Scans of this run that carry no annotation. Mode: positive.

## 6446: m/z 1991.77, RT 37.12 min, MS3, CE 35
1741.959 5
1868.233 7
1870.680 8
1901.894 20
1902.949 9
1908.033 43
1909.094 6
1913.639 10
1917.743 8
1921.631 14
1940.233 48
1942.864 94
1946.299 4
1948.461 6
1952.559 5
1959.218 30
1961.566 7
1963.922 10
1964.874 4
1966.713 7
1971.331 20
1974.523 6
1976.483 7
1978.089 10
1983.171 16
1984.282 40
1986.588 19
1989.362 100

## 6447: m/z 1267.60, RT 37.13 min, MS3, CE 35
773.751 4
906.170 2
1009.365 4
1068.596 2
1071.571 1
1098.217 2
1151.112 1
1164.832 3
1180.122 3
1185.720 4
1187.517 5
1190.914 3
1192.145 5
1196.368 19
1202.164 45
1202.782 2
1206.450 3
1208.237 11
1211.115 6
1218.630 5
1220.362 4
1222.682 5
1228.909 55
1234.858 100
1235.545 4
1236.553 2
1242.852 3
1249.950 2

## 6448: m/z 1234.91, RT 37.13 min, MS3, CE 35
632.019 3
776.409 3
793.499 5
813.581 7
870.468 1
1022.878 2
1071.590 2
1076.598 18
1118.483 6
1151.347 5
1162.217 6
1187.962 2
1190.303 17
1191.795 8
1195.857 10
1200.255 14
1202.272 100
1203.604 2
1214.160 26

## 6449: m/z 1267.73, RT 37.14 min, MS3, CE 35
905.550 2
914.852 2
1035.542 2
1046.672 2
1075.008 2
1095.376 3
1119.273 2
1132.548 2
1151.619 7
1153.603 3
1158.834 3
1164.777 6
1167.721 2
1179.011 2
1185.988 6
1196.415 9
1197.525 6
1202.286 27
1208.366 15
1209.980 2
1212.425 3
1216.995 7
1219.008 5
1222.998 7
1228.960 35
1234.928 100
1237.546 2
1249.796 3

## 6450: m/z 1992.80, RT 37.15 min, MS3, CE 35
1862.188 6
1898.956 5
1905.843 4
1911.085 27
1929.042 4
1931.252 5
1932.470 7
1937.424 10
1939.934 26
1941.756 11
1943.184 4
1947.606 5
1949.593 16
1963.284 4
1964.990 9
1966.107 12
1971.652 4
1972.383 38
1973.082 7
1976.835 6
1979.245 32
1981.438 100
1982.921 7
1983.587 9
1984.577 23
1986.564 29
1987.507 10
1988.578 44

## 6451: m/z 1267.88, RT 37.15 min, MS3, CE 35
606.650 2
973.578 2
1078.644 1
1082.945 3
1095.544 2
1098.343 3
1100.824 2
1119.304 2
1125.540 1
1127.583 2
1132.747 3
1133.748 1
1151.609 2
1180.489 5
1188.296 4
1196.334 6
1197.714 2
1202.598 36
1208.677 9
1209.997 2
1214.314 2
1220.193 1
1223.098 13
1229.153 22
1235.177 100
1236.133 3
1246.342 1
1251.743 2

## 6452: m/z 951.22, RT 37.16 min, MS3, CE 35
840.838 17
849.547 28
852.790 12
872.231 10
902.346 13
915.960 38
917.859 26
922.764 13
923.925 16
926.691 100
927.780 16

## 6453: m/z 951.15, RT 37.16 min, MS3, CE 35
421.334 3
728.187 3
741.368 3
766.671 5
770.947 3
772.153 2
800.481 3
844.494 3
846.357 11
868.958 10
869.626 2
872.553 3
883.747 5
889.213 2
890.255 2
892.691 9
893.903 8
898.639 8
902.612 3
913.106 5
915.693 2
917.132 18
922.071 30
926.436 100
927.386 2
931.320 2
936.775 3
940.396 2

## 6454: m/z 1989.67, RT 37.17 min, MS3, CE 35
1742.116 5
1821.186 3
1826.331 4
1848.745 7
1853.014 7
1863.820 3
1900.481 18
1903.412 4
1906.097 12
1913.727 60
1920.540 3
1934.856 7
1936.164 3
1944.114 3
1947.133 17
1949.097 9
1949.776 9
1956.241 7
1956.879 100
1963.187 4
1973.671 28
1974.481 12
1975.308 37
1976.720 3
1979.570 30
1981.471 5
1983.243 20
1987.944 23

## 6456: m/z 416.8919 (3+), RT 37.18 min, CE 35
141.025 1
168.938 4
231.278 2
304.758 2
316.098 2
354.463 5
361.033 12
387.659 1
393.417 100
394.219 2
458.593 1
461.444 4
467.548 26
477.379 1
541.070 80
542.087 8
552.082 3
561.133 4
580.548 1
589.599 34
590.464 1
609.479 1
641.268 2

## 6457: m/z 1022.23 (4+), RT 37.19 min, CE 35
951.083 5
975.910 3
1144.898 1
1234.872 7
1261.812 5
1267.015 4
1267.727 100
1300.710 4
1896.025 2
1910.454 3
1926.750 4
1928.012 15
1930.427 2
1933.182 4
1933.789 3
1950.385 4
1958.431 2
1961.148 2
1965.748 2
1969.496 3
1971.926 2
1975.330 7
1977.379 3
1978.714 2
1982.344 16
1984.278 3
1991.137 41
1996.634 5

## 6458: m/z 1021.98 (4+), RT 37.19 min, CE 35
950.754 6
975.572 4
997.371 6
1163.802 3
1234.854 15
1261.678 6
1267.522 100
1300.692 3
1868.386 3
1884.663 4
1902.540 6
1919.032 3
1920.570 3
1924.818 15
1934.300 6
1948.853 9
1954.245 4
1963.652 9
1964.831 5
1967.283 3
1971.778 4
1973.021 4
1974.898 4
1985.395 3
1986.241 29
1989.250 9
1997.232 7
1999.763 21

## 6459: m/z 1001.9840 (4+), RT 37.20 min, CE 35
906.415 3
926.478 4
931.094 62
931.992 5
955.698 4
978.168 5
1137.013 4
1208.133 3
1208.952 6
1235.014 3
1240.448 4
1241.148 100
1828.456 5
1921.416 5
1936.789 11
1940.629 17
1944.566 3
1949.283 4
1952.466 5
1957.019 3
1960.708 10
1971.777 12
1974.679 8
1978.716 3
1988.995 6
1989.842 15
1992.542 5
1996.831 4

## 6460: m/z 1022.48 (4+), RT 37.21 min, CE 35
946.158 3
951.129 4
975.809 4
997.837 2
1235.012 6
1267.601 100
1268.251 42
1300.930 9
1851.374 2
1864.741 2
1943.499 7
1946.130 7
1947.856 2
1952.372 2
1957.668 8
1963.504 3
1965.775 4
1967.466 5
1971.304 21
1975.738 3
1978.128 9
1981.070 3
1983.208 5
1984.993 8
1988.235 5
1989.182 12
1994.830 3
1997.267 42

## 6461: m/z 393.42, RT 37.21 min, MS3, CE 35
116.596 28
129.050 11
199.004 4
217.230 60
227.120 25
228.139 6
245.017 100
246.158 24
304.766 44
305.405 3
306.313 8
326.086 2
327.393 4
342.372 16
354.300 69
355.575 35
359.229 8
360.300 6
378.195 17

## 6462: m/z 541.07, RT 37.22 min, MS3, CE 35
194.896 5
198.690 3
217.139 7
227.303 4
244.939 6
246.198 2
258.398 9
277.170 4
326.346 7
327.417 4
374.129 9
409.910 12
419.111 23
433.274 3
445.298 5
446.446 2
456.485 4
458.603 16
463.652 2
467.540 83
468.314 4
469.178 3
473.258 14
474.106 3
515.062 9
523.425 6
531.936 100
532.570 21

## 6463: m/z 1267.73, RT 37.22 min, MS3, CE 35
560.033 3
865.657 3
899.078 3
960.488 2
1033.032 7
1086.043 4
1113.889 3
1128.116 4
1133.580 8
1150.782 3
1151.801 2
1169.341 3
1174.654 5
1190.042 2
1195.837 7
1196.524 3
1202.093 17
1202.699 2
1206.607 5
1207.701 6
1208.783 3
1218.628 4
1223.103 17
1228.789 28
1234.863 100
1236.020 5
1250.176 7
1255.039 6

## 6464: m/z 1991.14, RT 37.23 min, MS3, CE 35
1882.250 6
1888.392 6
1888.998 6
1893.941 5
1904.128 9
1908.939 4
1916.469 5
1918.219 26
1920.760 24
1921.575 8
1922.914 9
1925.060 16
1927.689 24
1928.854 5
1942.805 28
1947.652 7
1948.518 29
1954.563 18
1957.360 10
1958.955 5
1959.632 5
1963.526 76
1973.807 7
1976.051 100
1978.432 5
1980.229 88
1981.916 12
1984.881 31

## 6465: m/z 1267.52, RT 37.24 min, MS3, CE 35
640.165 3
758.618 1
759.560 2
774.561 3
793.500 1
891.706 1
1022.289 8
1053.704 3
1054.657 2
1071.436 3
1117.388 5
1118.658 5
1119.305 5
1138.110 6
1164.706 7
1186.201 2
1196.301 20
1200.143 5
1201.872 13
1202.477 12
1208.208 8
1217.139 5
1222.804 12
1228.732 21
1234.292 6
1234.946 100
1236.152 2

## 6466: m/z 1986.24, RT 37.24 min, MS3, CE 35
1663.964 5
1778.396 5
1845.856 8
1856.892 4
1874.278 9
1877.868 7
1893.903 7
1900.265 5
1901.659 51
1904.810 7
1911.972 4
1916.531 5
1923.130 20
1927.845 16
1928.655 7
1931.964 7
1943.922 6
1947.242 4
1953.328 5
1956.735 16
1963.217 10
1965.173 21
1968.702 15
1972.368 33
1975.837 16
1978.201 99
1980.482 17
1981.463 100

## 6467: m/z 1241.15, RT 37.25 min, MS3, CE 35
923.352 3
1071.725 2
1084.630 5
1104.689 2
1113.847 5
1159.556 8
1180.356 3
1181.956 1
1186.373 4
1192.163 3
1196.607 3
1198.354 8
1202.332 16
1208.313 100
1209.269 3

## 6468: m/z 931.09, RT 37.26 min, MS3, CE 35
384.171 11
392.372 9
478.360 12
511.470 9
528.402 17
651.942 11
676.948 10
725.702 3
742.554 42
798.218 12
827.771 36
835.524 23
838.888 3
853.432 49
854.591 6
889.253 14
897.490 38
902.251 55
906.336 100
907.201 38
909.675 13

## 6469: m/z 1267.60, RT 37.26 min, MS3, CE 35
437.315 4
543.443 2
662.522 3
885.072 4
886.377 4
894.317 1
940.489 7
1070.496 5
1151.316 9
1159.772 10
1169.366 16
1190.830 3
1196.469 15
1200.458 1
1201.942 10
1202.577 5
1208.224 14
1217.274 4
1223.295 8
1228.406 8
1229.094 5
1229.743 2
1234.843 100
1236.141 7

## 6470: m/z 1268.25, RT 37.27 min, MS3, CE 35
462.768 5
897.250 2
1023.460 2
1080.925 3
1087.435 5
1104.249 2
1126.614 4
1164.391 2
1169.852 2
1174.946 8
1191.697 6
1192.948 4
1196.186 4
1197.646 3
1200.099 7
1200.983 2
1202.477 35
1206.002 3
1208.695 12
1211.432 7
1218.611 4
1229.154 24
1235.267 100
1236.075 2
1245.923 3
1247.058 4
1249.570 3
1255.679 3

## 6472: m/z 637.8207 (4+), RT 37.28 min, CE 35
429.771 5
486.454 10
493.955 16
521.939 5
526.806 11
535.842 13
536.486 9
613.759 7
691.152 14
720.331 7
731.058 4
740.164 100
741.172 13
753.449 23
789.624 14
846.264 35
847.095 7
901.427 4
910.673 6
971.621 7
1969.201 6
1972.025 5
1972.633 8
1982.339 12
1986.514 5
1991.587 12
1993.890 4
1996.058 8

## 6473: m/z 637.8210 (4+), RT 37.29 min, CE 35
486.526 10
493.926 17
526.884 5
536.034 18
601.476 4
691.252 10
720.439 7
740.148 100
741.101 22
753.529 24
789.492 6
790.189 15
846.207 25
847.230 10
858.511 4
901.730 8
910.851 4
967.294 8
971.595 6
1887.856 4
1954.091 28
1966.607 7
1967.764 10
1984.384 6
1985.301 4
1987.709 15
1992.480 7
1995.758 4

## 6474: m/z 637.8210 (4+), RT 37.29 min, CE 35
429.950 7
486.370 10
493.781 20
526.852 21
535.920 20
601.422 9
691.240 21
720.314 18
739.953 100
740.560 66
753.215 18
753.958 7
789.424 22
790.156 22
846.196 45
847.202 9
901.785 10
910.760 8
971.511 9
1836.917 7
1964.900 17
1968.945 7
1978.182 7
1980.932 26
1982.073 14
1985.545 31
1987.889 13
1994.443 23

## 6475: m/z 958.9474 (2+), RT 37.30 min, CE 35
735.086 3
743.963 4
801.463 13
809.758 3
818.316 7
836.065 3
844.903 6
846.897 4
850.833 5
857.998 5
863.652 3
874.604 5
877.330 3
883.657 17
887.443 4
892.608 43
893.945 6
900.334 3
901.542 100
941.189 4
1065.293 3
1088.018 3
1153.516 5
1380.670 5
1390.634 3
1468.719 4
1670.770 6
1799.348 3

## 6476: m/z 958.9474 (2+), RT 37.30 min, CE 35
801.597 14
809.677 3
818.512 2
827.051 4
836.189 7
845.043 7
845.767 3
854.896 2
858.319 2
870.601 3
878.634 2
883.402 9
884.244 9
886.930 2
892.807 52
893.612 4
901.642 100
904.162 2
941.376 4
1180.452 2
1380.599 2
1390.679 2
1670.904 5
1727.007 9
1848.854 3
1869.223 2
1898.311 3
1905.489 2

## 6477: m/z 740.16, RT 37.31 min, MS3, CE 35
347.424 1
550.918 2
553.584 1
566.579 1
576.458 3
615.441 1
618.402 2
627.062 3
633.597 1
656.263 1
658.346 3
667.059 4
673.494 3
676.099 2
682.200 11
682.938 2
691.191 100
692.128 10
722.317 3
722.922 1
731.011 8
732.307 1

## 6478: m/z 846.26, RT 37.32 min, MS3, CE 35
370.309 2
672.927 1
682.505 1
690.885 7
691.528 11
694.550 1
705.748 1
707.637 2
724.143 3
726.287 2
731.042 4
731.838 8
740.170 29
740.991 2
754.493 2
755.166 1
771.797 1
773.296 4
782.608 2
787.877 4
788.668 4
790.175 1
797.228 100
798.195 7
837.125 1

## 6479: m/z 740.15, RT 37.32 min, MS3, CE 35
379.183 1
576.843 2
585.398 2
586.050 2
592.649 3
618.380 5
618.992 1
626.911 7
627.567 3
642.368 2
657.062 3
658.121 1
666.914 2
667.997 1
673.298 6
676.556 2
682.188 35
683.047 4
690.956 100
691.655 77
708.355 1
721.872 7
722.744 2
731.005 16
731.893 2

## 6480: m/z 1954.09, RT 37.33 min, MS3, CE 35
1683.127 38
1738.008 7
1810.331 6
1824.837 100
1828.022 5
1861.900 12
1866.793 30
1874.228 8
1879.816 12
1880.600 9
1889.925 22
1891.652 5
1895.073 23
1896.697 22
1899.261 6
1901.193 15
1902.685 6
1903.893 6
1908.203 11
1910.795 11
1913.042 6
1915.043 6
1921.494 9
1933.749 5
1940.798 10
1948.728 9
1950.065 21
1952.010 19

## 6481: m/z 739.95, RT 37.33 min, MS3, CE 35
399.230 1
517.877 1
552.440 1
557.968 1
577.428 2
578.465 2
585.451 2
609.871 1
615.474 1
617.779 3
625.419 1
626.914 6
634.514 3
656.305 4
667.054 7
673.703 2
676.542 1
682.325 34
690.951 100
691.572 48
696.456 3
722.185 8
730.982 11
731.697 3

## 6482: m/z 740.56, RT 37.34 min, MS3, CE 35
561.215 1
585.215 2
609.244 4
610.500 2
618.199 3
626.969 5
656.460 1
658.287 4
672.901 3
673.630 2
675.906 2
682.125 12
683.012 2
690.971 100
691.714 35
722.158 3
730.943 9
731.598 6

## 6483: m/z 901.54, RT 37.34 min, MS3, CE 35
269.412 15
329.639 10
463.256 30
656.078 37
684.577 34
717.487 28
737.427 25
791.507 14
796.554 7
809.439 24
812.656 13
826.203 31
844.893 12
874.460 70
878.385 26
883.661 100
884.358 98

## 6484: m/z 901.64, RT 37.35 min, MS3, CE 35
294.190 5
353.802 6
447.199 22
462.527 9
484.124 15
530.193 14
569.467 13
627.074 34
646.636 16
664.392 96
668.214 18
695.264 23
775.469 15
777.522 8
792.119 34
796.425 35
808.602 20
826.808 36
831.551 5
835.340 17
866.075 17
874.601 87
875.716 21
879.365 56
883.936 100
885.406 9
887.663 17
888.467 27

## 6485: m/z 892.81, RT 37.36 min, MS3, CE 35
558.116 16
563.175 26
669.407 44
672.499 84
724.311 19
741.121 33
745.240 71
768.154 89
778.673 87
819.897 63
826.900 29
828.055 42
844.731 42
878.487 100

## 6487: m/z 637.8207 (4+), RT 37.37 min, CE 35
429.882 5
486.487 8
493.918 14
526.841 8
536.087 18
564.419 4
601.448 5
613.590 4
691.207 12
720.273 5
740.202 100
741.090 9
753.447 20
789.698 21
790.592 4
846.165 29
847.045 6
858.459 5
942.429 3
967.281 6
971.545 6
1949.388 6
1972.750 6
1977.314 8
1986.252 9
1994.076 10
1996.475 4
1998.453 4

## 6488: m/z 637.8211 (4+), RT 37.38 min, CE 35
429.988 4
486.457 8
493.811 19
522.134 6
526.836 10
536.049 19
564.328 3
601.700 4
691.083 12
720.348 8
740.104 100
741.028 6
753.335 20
759.426 3
789.663 25
797.096 3
846.143 41
858.560 3
901.416 6
910.694 6
967.334 5
971.562 7
1070.641 3
1947.929 12
1977.211 4
1983.389 3
1990.013 5
1995.633 3

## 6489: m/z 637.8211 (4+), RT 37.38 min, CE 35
429.921 4
486.349 4
487.003 4
493.862 16
522.052 5
526.868 8
536.047 19
613.650 5
691.469 10
720.296 5
740.194 100
741.144 21
753.400 16
754.144 4
789.442 14
790.089 14
796.973 4
846.224 33
847.172 7
858.604 3
901.784 8
967.275 4
971.565 4
1945.642 9
1974.912 6
1975.910 8
1986.059 7
1999.162 8

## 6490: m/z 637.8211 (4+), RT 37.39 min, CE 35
430.015 4
486.386 7
493.871 17
522.126 5
527.023 10
536.058 17
537.027 4
601.765 5
613.802 6
691.169 9
720.415 8
730.795 4
731.581 3
740.182 100
741.067 27
753.434 20
754.243 5
789.443 11
790.234 12
791.188 3
846.267 31
847.087 7
901.821 9
910.856 4
971.611 3
1070.571 3
1993.721 29
1995.844 5

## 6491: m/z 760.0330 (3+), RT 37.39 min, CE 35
580.113 25
647.627 21
653.513 14
676.756 13
678.175 36
682.537 31
688.201 14
719.483 64
725.408 100
742.476 64
743.199 53
748.274 12
748.973 17
795.309 22
864.605 18
915.275 27
979.827 67
980.731 14
1023.304 27
1024.126 13
1120.528 16
1968.204 27
1969.922 30
1973.177 25
1975.306 38
1977.716 17
1998.210 68
1999.657 14

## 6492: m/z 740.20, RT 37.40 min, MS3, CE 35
502.537 1
585.590 2
618.273 6
627.205 5
627.952 2
634.215 2
642.645 1
656.607 1
658.396 4
661.206 1
675.832 2
682.195 17
683.101 4
685.800 1
691.218 100
692.130 4
722.231 5
730.881 5
731.589 5

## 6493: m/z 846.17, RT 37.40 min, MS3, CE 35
310.875 3
577.014 4
676.248 2
682.323 9
691.074 10
731.330 5
740.023 12
740.719 3
753.201 2
780.316 6
782.167 4
787.894 2
788.506 17
791.272 2
797.171 100
797.992 4

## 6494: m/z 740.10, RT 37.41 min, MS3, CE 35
365.073 1
379.034 1
484.409 2
526.520 2
576.429 2
585.882 2
612.958 2
617.982 5
627.171 7
628.011 2
634.619 3
642.427 2
657.927 3
667.260 5
673.226 2
674.064 2
676.020 3
682.277 20
684.988 1
691.142 100
700.372 3
722.204 10
730.935 6
731.874 2

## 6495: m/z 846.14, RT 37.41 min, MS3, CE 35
308.326 1
447.060 2
502.483 9
564.960 2
603.880 7
663.485 3
682.570 1
691.100 31
731.041 6
732.909 5
740.035 57
780.551 2
781.255 4
782.452 4
788.133 36
788.927 12
796.966 100
797.686 42
822.953 2
827.426 2

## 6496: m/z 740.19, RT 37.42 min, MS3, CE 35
278.274 1
379.104 1
551.417 1
585.473 3
610.457 1
617.827 2
627.321 4
628.135 1
642.705 1
647.551 1
667.211 2
673.652 2
676.096 1
682.245 11
682.938 5
691.185 100
692.577 2
693.763 2
722.418 6
731.176 8

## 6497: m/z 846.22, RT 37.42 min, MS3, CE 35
264.103 2
365.508 2
452.398 3
455.672 3
589.207 5
628.177 1
675.403 5
681.903 6
682.692 2
690.938 37
691.605 49
699.059 2
724.009 4
731.032 11
731.657 5
739.976 23
740.866 11
763.908 4
779.956 5
788.300 16
795.369 4
797.132 100
798.007 20
798.760 2
800.949 1
806.560 5
828.525 6

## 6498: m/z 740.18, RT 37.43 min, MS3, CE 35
518.049 2
569.646 1
579.164 3
585.625 2
586.476 2
609.224 2
625.619 2
627.077 5
647.631 2
656.595 2
666.909 2
673.262 3
674.003 1
675.879 1
676.524 1
682.316 25
683.105 8
691.201 100
691.971 21
697.110 1
722.626 5
730.952 8
731.659 3

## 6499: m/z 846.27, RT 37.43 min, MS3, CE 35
310.051 1
505.224 5
586.035 5
626.798 2
665.361 4
668.546 1
682.209 20
691.136 68
730.917 4
739.927 40
740.736 4
771.473 4
774.495 1
778.772 4
782.045 5
787.995 11
797.107 100
797.739 33
798.365 8
803.182 1
821.540 5
822.266 8
828.233 4

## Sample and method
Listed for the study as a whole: food metagenome, blank sample
Mass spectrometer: LTQ-FT (Thermo Fisher Scientific)
Sample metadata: organism: food metagenome; food: Liquid milk
Dataset: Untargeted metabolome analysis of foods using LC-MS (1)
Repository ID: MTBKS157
